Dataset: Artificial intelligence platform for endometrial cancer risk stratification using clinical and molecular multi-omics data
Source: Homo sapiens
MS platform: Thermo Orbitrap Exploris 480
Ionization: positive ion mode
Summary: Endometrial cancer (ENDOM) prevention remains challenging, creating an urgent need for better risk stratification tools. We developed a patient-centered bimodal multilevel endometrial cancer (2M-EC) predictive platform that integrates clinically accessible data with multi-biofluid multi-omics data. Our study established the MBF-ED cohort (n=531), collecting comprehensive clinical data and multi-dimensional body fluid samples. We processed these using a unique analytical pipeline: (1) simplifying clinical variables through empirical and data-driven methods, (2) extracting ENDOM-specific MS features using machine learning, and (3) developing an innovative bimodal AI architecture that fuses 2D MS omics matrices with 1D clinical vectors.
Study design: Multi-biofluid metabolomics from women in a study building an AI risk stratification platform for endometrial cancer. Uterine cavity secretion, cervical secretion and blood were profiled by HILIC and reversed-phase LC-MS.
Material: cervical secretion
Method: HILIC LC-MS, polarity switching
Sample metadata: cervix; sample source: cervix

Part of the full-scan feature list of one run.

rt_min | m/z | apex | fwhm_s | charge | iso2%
0.58 | 161.133 | 6.0e6 | 6 | - | -
0.58 | 295.118 | 5.4e6 | 3 | - | -
0.58 | 170.154 | 5.4e6 | 6 | - | -
0.58 | 179.107 | 3.6e6 | 3 | - | -
0.59 | 263.237 | 8.8e7 | 5 | 1 | 2
0.59 | 482.405 | 4.7e7 | 3 | 1 | 5
0.59 | 468.389 | 2.8e7 | 3 | 1 | -
0.59 | 320.256 | 1.8e7 | 5 | 1 | -
0.59 | 319.274 | 1.3e7 | 3 | 1 | -
0.59 | 283.175 | 6.0e6 | 3 | - | -
0.59 | 510.436 | 4.3e6 | 3 | - | -
0.59 | 674.505 | 4.1e6 | 4 | - | -
0.59 | 336.230 | 3.8e6 | 4 | - | -
0.60 | 280.264 | 3.1e8 | 5 | 1 | 2
0.60 | 171.149 | 3.9e7 | 3 | 1 | -
0.60 | 245.227 | 3.9e7 | 5 | 1 | -
0.60 | 254.248 | 2.8e7 | 4 | 1 | -
0.60 | 291.243 | 1.5e7 | 4 | 1 | -
0.60 | 541.394 | 1.4e7 | 3 | 1 | -
0.60 | 81.070 | 1.3e7 | 8 | - | -
0.60 | 616.463 | 6.4e6 | 3 | - | -
0.60 | 175.148 | 5.9e6 | 5 | - | -
0.60 | 454.373 | 5.2e6 | 3 | - | -
0.60 | 558.421 | 5.2e6 | 3 | - | -
0.60 | 599.436 | 4.5e6 | 3 | - | -
0.60 | 440.357 | 4.4e6 | 3 | - | -
0.60 | 559.520 | 4.2e6 | 3 | - | -
0.60 | 344.315 | 4.2e6 | 2 | - | -
0.60 | 224.187 | 4.1e6 | 3 | - | -
0.61 | 526.431 | 6.4e7 | 3 | 1 | 5
0.61 | 352.307 | 3.4e7 | 3 | - | -
0.61 | 540.447 | 2.4e7 | 3 | 1 | -
0.61 | 255.207 | 2.1e7 | 3 | 1 | -
0.61 | 483.353 | 1.5e7 | 3 | 1 | -
0.61 | 546.400 | 1.1e7 | 3 | 1 | -
0.61 | 122.096 | 8.2e6 | 3 | - | -
0.61 | 123.080 | 6.3e6 | 11 | - | -
0.61 | 305.259 | 6.1e6 | 3 | - | -
0.61 | 554.463 | 5.9e6 | 3 | 1 | 27
0.61 | 228.196 | 5.9e6 | 3 | - | -
0.61 | 327.201 | 5.4e6 | 3 | - | -
0.61 | 607.504 | 4.0e6 | 8 | - | -
0.61 | 547.361 | 3.6e6 | 3 | - | -
0.62 | 512.416 | 3.4e7 | 3 | 1 | 6
0.62 | 314.269 | 3.3e7 | 4 | 1 | -
0.62 | 310.238 | 2.7e7 | 9 | - | -
0.62 | 276.232 | 1.8e7 | 9 | 1 | -
0.62 | 425.311 | 1.3e7 | 3 | 1 | -
0.62 | 293.212 | 1.1e7 | 9 | 1 | -
0.62 | 166.086 | 1.1e7 | 3 | - | -
0.62 | 355.295 | 7.7e6 | 4 | 1 | -
0.62 | 640.536 | 4.8e6 | 3 | - | -
0.62 | 505.338 | 4.6e6 | 5 | - | -
0.62 | 184.133 | 3.9e6 | 3 | - | -
0.63 | 570.457 | 5.9e7 | 3 | 1 | 7
0.63 | 435.394 | 2.6e7 | 6 | 1 | -
0.63 | 584.473 | 2.4e7 | 3 | 1 | -
0.63 | 170.118 | 1.9e7 | 4 | 1 | -
0.63 | 590.426 | 1.6e7 | 3 | 1 | -
0.63 | 259.206 | 9.7e6 | 9 | 1 | -
0.63 | 309.227 | 9.3e6 | 3 | - | -
0.63 | 142.123 | 8.7e6 | 5 | - | -
0.63 | 489.366 | 7.8e6 | 4 | 1 | -
0.63 | 367.269 | 7.5e6 | 3 | - | -
0.63 | 498.400 | 7.3e6 | 3 | - | -
0.63 | 623.499 | 7.1e6 | 5 | 1 | -
0.63 | 684.562 | 6.3e6 | 3 | 1 | -
0.63 | 334.235 | 5.3e6 | 7 | - | -
0.63 | 641.509 | 5.2e6 | 3 | - | -
0.63 | 625.515 | 4.9e6 | 4 | 1 | -
0.63 | 598.488 | 4.9e6 | 3 | - | -
0.63 | 251.186 | 4.8e6 | 3 | - | -
0.63 | 125.096 | 4.5e6 | 8 | - | -
0.63 | 591.387 | 4.1e6 | 3 | - | -
0.63 | 188.128 | 3.9e6 | 3 | - | -
0.64 | 556.442 | 3.9e7 | 3 | 1 | -
0.64 | 86.060 | 1.0e7 | 3 | - | -
0.64 | 542.426 | 9.3e6 | 3 | - | -
0.64 | 437.374 | 6.7e6 | 3 | - | -
0.64 | 456.353 | 5.7e6 | 3 | - | -
0.64 | 156.102 | 5.0e6 | 4 | - | -
0.64 | 642.515 | 4.4e6 | 3 | 1 | -
0.64 | 409.379 | 4.0e6 | 3 | - | -
0.64 | 605.488 | 3.6e6 | 8 | - | -
0.65 | 628.499 | 1.7e7 | 3 | 1 | -
0.65 | 421.379 | 6.5e6 | 3 | 1 | -
0.65 | 728.588 | 5.9e6 | 3 | - | -
0.67 | 614.483 | 4.5e7 | 3 | 1 | 9
0.67 | 292.227 | 3.9e7 | 9 | 1 | -
0.67 | 316.321 | 3.7e7 | 3 | 1 | -
0.67 | 600.468 | 3.4e7 | 3 | 1 | -
0.67 | 449.374 | 3.0e7 | 4 | 1 | -
0.67 | 483.379 | 2.1e7 | 3 | 1 | 11
0.67 | 634.452 | 1.7e7 | 3 | 1 | -
0.67 | 172.133 | 9.6e6 | 8 | 1 | -
0.67 | 500.379 | 7.6e6 | 3 | 1 | -
0.67 | 268.228 | 6.9e6 | 5 | - | -
0.67 | 239.198 | 6.1e6 | 3 | - | -
0.67 | 528.411 | 6.1e6 | 3 | 1 | -
0.67 | 187.144 | 5.9e6 | 4 | - | -
0.67 | 432.347 | 5.3e6 | 3 | - | -
0.67 | 155.107 | 3.9e6 | 11 | - | -
0.67 | 306.206 | 3.8e6 | 7 | - | -
0.67 | 601.518 | 3.6e6 | 2 | - | -
0.68 | 298.274 | 1.1e8 | 3 | 1 | 2
0.68 | 288.290 | 9.2e7 | 3 | 1 | -
0.68 | 275.201 | 2.4e7 | 5 | 1 | -
0.68 | 316.284 | 2.3e7 | 3 | 1 | -
0.68 | 297.133 | 1.8e7 | 4 | 1 | -
0.68 | 338.266 | 1.8e7 | 3 | - | -
0.68 | 672.525 | 1.4e7 | 3 | 1 | -
0.68 | 337.274 | 1.3e7 | 4 | 1 | -
0.68 | 281.248 | 1.2e7 | 3 | 1 | -
0.68 | 199.144 | 1.0e7 | 3 | - | -
0.68 | 253.253 | 1.0e7 | 3 | - | -
0.68 | 435.358 | 1.0e7 | 4 | 1 | -
0.68 | 481.363 | 1.0e7 | 4 | 1 | -
0.68 | 586.452 | 9.3e6 | 3 | - | -
0.68 | 299.259 | 7.6e6 | 3 | - | -
0.68 | 339.289 | 7.0e6 | 4 | - | -
0.68 | 431.206 | 6.5e6 | 3 | - | -
0.68 | 469.364 | 6.1e6 | 3 | - | -
0.68 | 737.511 | 5.7e6 | 3 | - | -
0.68 | 575.503 | 5.7e6 | 2 | - | -
0.68 | 311.241 | 5.6e6 | 7 | - | -
0.68 | 686.541 | 4.1e6 | 3 | - | -
0.68 | 354.240 | 3.8e6 | 2 | - | -
0.68 | 497.358 | 3.7e6 | 4 | - | -
0.68 | 257.190 | 3.6e6 | 6 | - | -
0.69 | 307.238 | 9.2e7 | 3 | 1 | 2
0.69 | 658.510 | 3.3e7 | 3 | 1 | -
0.69 | 168.102 | 2.4e7 | 3 | 1 | -
0.69 | 136.076 | 2.3e7 | 3 | - | -
0.69 | 678.478 | 1.9e7 | 3 | 1 | -
0.69 | 336.251 | 1.6e7 | 5 | 1 | -
0.69 | 177.102 | 1.6e7 | 3 | - | -
0.69 | 328.248 | 1.1e7 | 4 | 1 | -
0.69 | 156.138 | 1.0e7 | 4 | - | -
0.69 | 290.212 | 8.2e6 | 13 | - | -
0.69 | 772.615 | 6.1e6 | 3 | - | -
0.69 | 572.437 | 6.0e6 | 3 | - | -
0.69 | 350.230 | 6.0e6 | 4 | - | -
0.69 | 493.400 | 4.3e6 | 3 | - | -
0.69 | 341.243 | 3.7e6 | 3 | - | -
0.70 | 644.494 | 2.3e7 | 3 | 1 | -
0.70 | 74.096 | 1.9e7 | 30 | - | -
0.70 | 308.222 | 1.3e7 | 13 | - | -
0.70 | 630.478 | 7.3e6 | 3 | - | -
0.70 | 544.405 | 6.6e6 | 3 | - | -
0.70 | 657.505 | 6.4e6 | 4 | - | -
0.70 | 509.395 | 6.1e6 | 3 | - | -
0.70 | 352.225 | 4.4e6 | 4 | 1 | -
0.70 | 479.384 | 4.3e6 | 3 | - | -
0.71 | 278.248 | 7.3e7 | 4 | 1 | -
0.71 | 722.505 | 2.4e7 | 3 | - | -
0.71 | 702.536 | 2.4e7 | 3 | 1 | -
0.71 | 467.384 | 1.7e7 | 3 | - | -
0.71 | 716.551 | 1.2e7 | 3 | 1 | -
0.71 | 485.395 | 1.0e7 | 3 | 1 | -
0.71 | 616.463 | 7.2e6 | 3 | - | -
0.71 | 186.113 | 5.2e6 | 3 | - | -
0.72 | 330.264 | 2.7e7 | 3 | 1 | -
0.72 | 433.379 | 2.4e7 | 3 | 1 | -
0.72 | 688.520 | 1.9e7 | 3 | 1 | -
0.72 | 352.246 | 6.4e6 | 5 | - | -
0.72 | 495.379 | 6.2e6 | 3 | - | -
0.72 | 588.432 | 6.0e6 | 3 | - | -
0.72 | 342.248 | 5.8e6 | 3 | - | -
0.72 | 674.505 | 5.5e6 | 3 | - | -
0.72 | 505.361 | 4.2e6 | 7 | 1 | -
0.72 | 774.595 | 3.9e6 | 5 | - | -
0.73 | 766.531 | 2.0e7 | 3 | 1 | -
0.73 | 746.562 | 1.6e7 | 3 | 1 | -
0.73 | 214.144 | 9.3e6 | 2 | - | -
0.73 | 453.369 | 7.0e6 | 3 | - | -
0.73 | 108.056 | 6.9e6 | 3 | - | -
0.74 | 327.264 | 1.8e7 | 3 | - | -
0.74 | 114.091 | 1.6e7 | 3 | - | -
0.74 | 510.390 | 8.9e6 | 3 | - | -
0.74 | 599.503 | 7.6e6 | 3 | - | -
0.74 | 419.363 | 7.2e6 | 3 | - | -
0.74 | 465.369 | 7.0e6 | 7 | 1 | -
0.74 | 601.519 | 6.9e6 | 5 | - | -
0.74 | 603.535 | 6.4e6 | 3 | 1 | -
0.74 | 339.264 | 6.0e6 | 3 | - | -
0.74 | 499.374 | 5.6e6 | 3 | - | -
0.74 | 305.222 | 5.0e6 | 4 | - | -
0.74 | 118.086 | 4.6e6 | 2 | - | -
0.74 | 252.233 | 4.2e6 | 3 | - | -
0.74 | 632.459 | 4.2e6 | 3 | - | -
0.74 | 270.243 | 3.8e6 | 2 | - | -
0.75 | 372.293 | 1.2e8 | 3 | - | -
0.75 | 344.262 | 1.0e8 | 3 | - | -
0.75 | 325.248 | 2.2e7 | 4 | - | -
0.75 | 154.123 | 1.6e7 | 3 | - | -
0.75 | 314.269 | 1.1e7 | 4 | - | -
0.75 | 447.358 | 1.0e7 | 3 | - | -
0.75 | 496.375 | 8.0e6 | 3 | - | -
0.75 | 466.400 | 6.6e6 | 2 | - | -
0.75 | 291.196 | 6.5e6 | 15 | - | -
0.75 | 208.170 | 6.3e6 | 3 | - | -
0.75 | 212.165 | 6.1e6 | 4 | - | -
0.75 | 323.233 | 5.9e6 | 4 | - | -
0.75 | 463.353 | 5.5e6 | 3 | - | -
0.75 | 620.498 | 4.0e6 | 5 | - | -
0.75 | 460.353 | 3.7e6 | 2 | - | -
0.76 | 482.395 | 2.7e7 | 3 | - | -
0.76 | 615.455 | 2.5e7 | 2 | 2 | -
0.76 | 518.354 | 9.3e6 | 4 | - | -
0.76 | 480.379 | 9.0e6 | 3 | - | -
0.76 | 474.327 | 8.9e6 | 3 | - | -
0.76 | 638.472 | 7.9e6 | 3 | - | -
0.76 | 401.283 | 7.2e6 | 3 | - | -
0.76 | 562.380 | 7.1e6 | 4 | - | -
0.76 | 606.405 | 6.1e6 | 3 | - | -
0.76 | 299.233 | 4.9e6 | 5 | - | -
0.76 | 346.258 | 4.8e6 | 3 | - | -
0.78 | 758.569 | 6.7e8 | 2 | 1 | -
0.78 | 782.569 | 4.6e8 | 2 | 1 | -
0.78 | 274.274 | 4.5e8 | 3 | 1 | -
0.78 | 784.584 | 3.7e8 | 2 | 1 | -
0.78 | 760.583 | 2.8e8 | 2 | 1 | 10
0.78 | 786.599 | 2.7e8 | 2 | 1 | 19
0.78 | 806.568 | 2.0e8 | 2 | 1 | -
0.78 | 810.599 | 1.4e8 | 2 | 1 | -
0.78 | 302.305 | 1.3e8 | 2 | 1 | -
0.78 | 808.583 | 1.3e8 | 2 | 1 | -
0.78 | 184.073 | 7.0e7 | 2 | 1 | -
0.78 | 770.605 | 6.5e7 | 2 | 1 | -
0.78 | 794.605 | 6.2e7 | 2 | 1 | -
0.78 | 768.589 | 5.4e7 | 2 | 1 | -
0.78 | 288.290 | 4.7e7 | 3 | 1 | -
0.78 | 766.574 | 4.4e7 | 2 | 1 | -
0.78 | 780.552 | 4.3e7 | 3 | 1 | -
0.78 | 732.553 | 4.2e7 | 2 | 1 | -
0.78 | 756.554 | 4.2e7 | 2 | 1 | -
0.78 | 744.590 | 4.2e7 | 2 | 1 | 29
0.78 | 834.600 | 4.2e7 | 2 | 1 | -
0.78 | 138.091 | 2.9e7 | 3 | - | -
0.78 | 84.286 | 2.7e7 | 2 | - | -
0.78 | 792.593 | 2.7e7 | 2 | 1 | -
0.78 | 742.574 | 2.4e7 | 2 | 1 | -
0.78 | 832.584 | 2.2e7 | 2 | 1 | -
0.78 | 747.534 | 2.1e7 | 2 | 2 | -
0.78 | 772.621 | 2.1e7 | 2 | 1 | -
0.78 | 725.523 | 2.0e7 | 2 | 1 | -
0.78 | 86.953 | 1.8e7 | 2 | - | -
0.78 | 681.495 | 1.8e7 | 2 | 2 | -
0.78 | 703.507 | 1.7e7 | 3 | 1 | -
0.78 | 659.481 | 1.7e7 | 3 | 1 | -
0.78 | 316.321 | 1.6e7 | 3 | - | -
0.78 | 769.547 | 1.5e7 | 2 | 2 | -
0.78 | 87.177 | 1.3e7 | 2 | - | -
0.78 | 86.060 | 1.3e7 | 3 | - | -
0.78 | 84.398 | 1.3e7 | 2 | - | -
0.78 | 830.565 | 1.3e7 | 3 | - | -
0.78 | 100.076 | 1.2e7 | 3 | - | -
0.78 | 290.269 | 1.1e7 | 2 | - | -
0.78 | 689.491 | 1.1e7 | 2 | 1 | -
0.78 | 750.542 | 1.1e7 | 3 | 1 | -
0.78 | 836.087 | 1.1e7 | 2 | - | -
0.78 | 792.061 | 1.1e7 | 2 | - | -
0.78 | 820.623 | 1.1e7 | 2 | - | -
0.78 | 318.300 | 1.0e7 | 4 | - | -
0.78 | 87.401 | 9.7e6 | 2 | - | -
0.78 | 857.598 | 9.5e6 | 2 | - | -
0.78 | 645.465 | 9.4e6 | 3 | 1 | -
0.78 | 799.562 | 9.1e6 | 2 | - | -
0.78 | 822.638 | 8.6e6 | 2 | - | -
0.78 | 87.064 | 8.4e6 | 2 | - | -
0.78 | 755.533 | 8.3e6 | 2 | 2 | -
0.78 | 89.619 | 8.1e6 | 2 | - | -
0.78 | 667.477 | 7.6e6 | 2 | 2 | -
0.78 | 814.074 | 7.3e6 | 2 | - | -
0.78 | 712.007 | 7.3e6 | 2 | - | -
0.78 | 819.603 | 6.6e6 | 3 | - | -
0.78 | 622.104 | 6.5e6 | 2 | - | -
0.78 | 87.288 | 6.1e6 | 2 | - | -
0.78 | 796.523 | 5.6e6 | 3 | - | -
0.78 | 256.264 | 5.6e6 | 4 | - | -
0.78 | 752.558 | 5.6e6 | 3 | - | -
0.78 | 346.331 | 5.4e6 | 2 | - | -
0.78 | 90.067 | 5.3e6 | 2 | - | -
0.78 | 733.517 | 5.3e6 | 2 | - | -
0.78 | 650.433 | 4.5e6 | 3 | - | -
0.78 | 764.522 | 4.4e6 | 3 | - | -
0.78 | 824.649 | 4.0e6 | 2 | - | -
0.79 | 791.561 | 2.5e7 | 3 | - | -
0.79 | 816.574 | 1.9e7 | 2 | 1 | -
0.79 | 724.527 | 1.5e7 | 3 | - | -
0.79 | 102.128 | 1.5e7 | 9 | 1 | -
0.79 | 804.550 | 1.4e7 | 3 | 1 | -
0.79 | 814.559 | 1.3e7 | 2 | 1 | -
0.79 | 730.537 | 1.1e7 | 2 | 1 | -
0.79 | 774.564 | 9.1e6 | 2 | - | -
0.80 | 187.144 | 9.3e6 | 3 | - | -
0.80 | 627.534 | 3.7e6 | 9 | - | -
0.81 | 123.055 | 1.5e7 | 5 | 1 | -
0.81 | 677.449 | 4.8e6 | 3 | 1 | -
0.83 | 217.105 | 9.7e6 | 10 | 1 | -
0.84 | 195.123 | 1.1e7 | 12 | 1 | -
0.85 | 227.176 | 5.4e7 | 24 | 1 | 1
0.85 | 249.158 | 5.0e6 | 11 | 1 | -
0.86 | 246.243 | 2.0e7 | 3 | 1 | -
0.86 | 747.534 | 5.4e6 | 5 | 2 | -
0.86 | 209.165 | 4.2e6 | 14 | - | -
0.86 | 89.060 | 3.7e6 | 5 | - | -
0.87 | 382.441 | 7.1e7 | 7 | 1 | 4
0.91 | 239.149 | 1.0e7 | 15 | 1 | 2
0.92 | 372.293 | 1.4e7 | 5 | 1 | 4
0.92 | 769.547 | 5.4e6 | 4 | 2 | -
0.93 | 344.262 | 1.4e7 | 5 | 1 | -
0.93 | 290.269 | 5.2e6 | 3 | 1 | -
0.96 | 330.336 | 7.4e6 | 7 | 1 | -
0.96 | 791.559 | 4.6e6 | 4 | 2 | -
0.97 | 74.097 | 1.8e7 | 14 | - | -
0.97 | 123.055 | 1.0e7 | 5 | - | -
0.97 | 283.175 | 8.2e6 | 19 | 1 | -
0.99 | 302.305 | 3.2e7 | 7 | 1 | 2
1.00 | 288.290 | 1.5e7 | 7 | 1 | -
1.00 | 380.331 | 5.4e6 | 6 | 1 | -
1.01 | 274.274 | 1.5e8 | 7 | 1 | 2
1.02 | 332.331 | 1.2e7 | 7 | 1 | -
1.02 | 813.573 | 3.9e6 | 4 | 2 | -
1.04 | 327.201 | 4.7e6 | 11 | 1 | -
1.08 | 304.299 | 2.0e9 | 7 | 1 | 3
1.08 | 212.237 | 5.8e7 | 7 | 1 | -
1.08 | 246.243 | 2.1e7 | 10 | 1 | -
1.08 | 91.053 | 8.3e6 | 6 | 1 | -
1.08 | 242.284 | 4.3e6 | 5 | - | -
1.10 | 91.055 | 7.3e6 | 7 | 1 | -
1.10 | 388.254 | 4.3e6 | 28 | 1 | -
1.12 | 312.362 | 4.8e6 | 7 | 1 | -
1.17 | 158.081 | 4.0e6 | 12 | - | -
1.18 | 74.096 | 1.8e7 | 5 | - | -
1.18 | 284.331 | 5.4e6 | 8 | 1 | -
1.19 | 111.055 | 1.1e7 | 17 | 1 | -
1.29 | 111.055 | 1.0e7 | 7 | - | -
1.29 | 256.300 | 4.6e6 | 7 | 1 | -
1.30 | 382.440 | 6.5e7 | 4 | 1 | 4
1.35 | 318.279 | 5.0e6 | 10 | 1 | -
1.39 | 298.097 | 4.8e6 | 14 | 1 | 6
1.41 | 228.269 | 8.0e6 | 7 | 1 | -
1.43 | 790.574 | 4.3e6 | 10 | 1 | -
1.44 | 74.096 | 2.0e7 | 14 | - | -
1.45 | 111.055 | 9.5e6 | 5 | - | -
1.45 | 282.279 | 5.6e6 | 18 | 1 | -
1.45 | 432.280 | 4.1e6 | 32 | - | -
1.48 | 380.331 | 4.5e6 | 4 | 1 | -
1.49 | 74.096 | 1.9e7 | 3 | - | -
1.50 | 766.574 | 1.1e7 | 11 | 1 | -
1.50 | 362.241 | 7.8e6 | 31 | 1 | 3
1.51 | 835.604 | 7.4e6 | 12 | - | -
1.55 | 834.600 | 1.4e7 | 13 | - | -
1.56 | 832.585 | 6.4e6 | 13 | 1 | -
1.56 | 476.306 | 4.4e6 | 38 | 1 | -
1.57 | 74.096 | 1.9e7 | 4 | - | -
1.58 | 794.605 | 1.4e7 | 13 | 1 | 24
1.58 | 332.331 | 1.0e7 | 5 | 1 | 3
1.58 | 748.527 | 7.9e6 | 12 | 1 | -
1.58 | 836.613 | 4.5e6 | 17 | 1 | -
1.58 | 242.284 | 3.9e6 | 5 | 1 | -
1.60 | 792.591 | 4.9e6 | 21 | 1 | -
1.61 | 810.600 | 2.9e7 | 17 | 1 | -
1.61 | 808.583 | 2.6e7 | 20 | 1 | -
1.61 | 74.097 | 1.9e7 | 6 | - | -
1.65 | 91.053 | 6.0e6 | 5 | 1 | -
1.65 | 91.055 | 5.9e6 | 5 | 1 | -
1.66 | 304.299 | 1.6e9 | 5 | 1 | 2
1.66 | 212.237 | 4.7e7 | 5 | 1 | -
1.68 | 724.527 | 5.8e6 | 13 | - | -
1.69 | 806.569 | 5.5e7 | 13 | 1 | -
1.70 | 312.362 | 5.0e6 | 4 | 1 | -
1.72 | 768.590 | 1.1e7 | 15 | 1 | -
1.76 | 320.295 | 4.7e6 | 15 | 1 | -
1.77 | 782.569 | 8.9e7 | 17 | 1 | -
1.77 | 804.551 | 4.9e6 | 17 | 1 | -
1.78 | 322.249 | 7.2e6 | 17 | - | -
1.78 | 284.331 | 4.8e6 | 5 | 1 | -
1.79 | 520.332 | 4.5e6 | 15 | 1 | 8
1.80 | 340.259 | 7.5e7 | 36 | 1 | 2
1.80 | 382.440 | 6.8e7 | 13 | 1 | 4
1.81 | 812.612 | 7.6e6 | 27 | - | -
1.83 | 111.055 | 5.5e6 | 16 | - | -
1.85 | 74.096 | 2.1e7 | 10 | 1 | -
1.88 | 742.574 | 5.1e6 | 17 | 1 | -
1.88 | 772.620 | 4.7e6 | 16 | 1 | 15
1.88 | 256.300 | 4.0e6 | 5 | 1 | -
1.89 | 770.605 | 1.1e7 | 15 | 1 | -
1.91 | 74.096 | 1.9e7 | 5 | - | -
1.95 | 230.248 | 5.8e6 | 14 | 1 | -
1.97 | 74.096 | 1.9e7 | 5 | - | -
1.98 | 564.359 | 4.0e6 | 19 | - | -
1.99 | 784.584 | 8.2e7 | 14 | 1 | -
1.99 | 786.599 | 6.0e7 | 15 | 1 | 15
2.00 | 228.269 | 6.5e6 | 5 | 1 | -
2.02 | 226.180 | 8.3e6 | 9 | 1 | -
2.03 | 304.281 | 4.8e6 | 5 | - | -
2.06 | 74.096 | 1.9e7 | 5 | - | -
2.06 | 304.281 | 8.8e6 | 4 | - | -
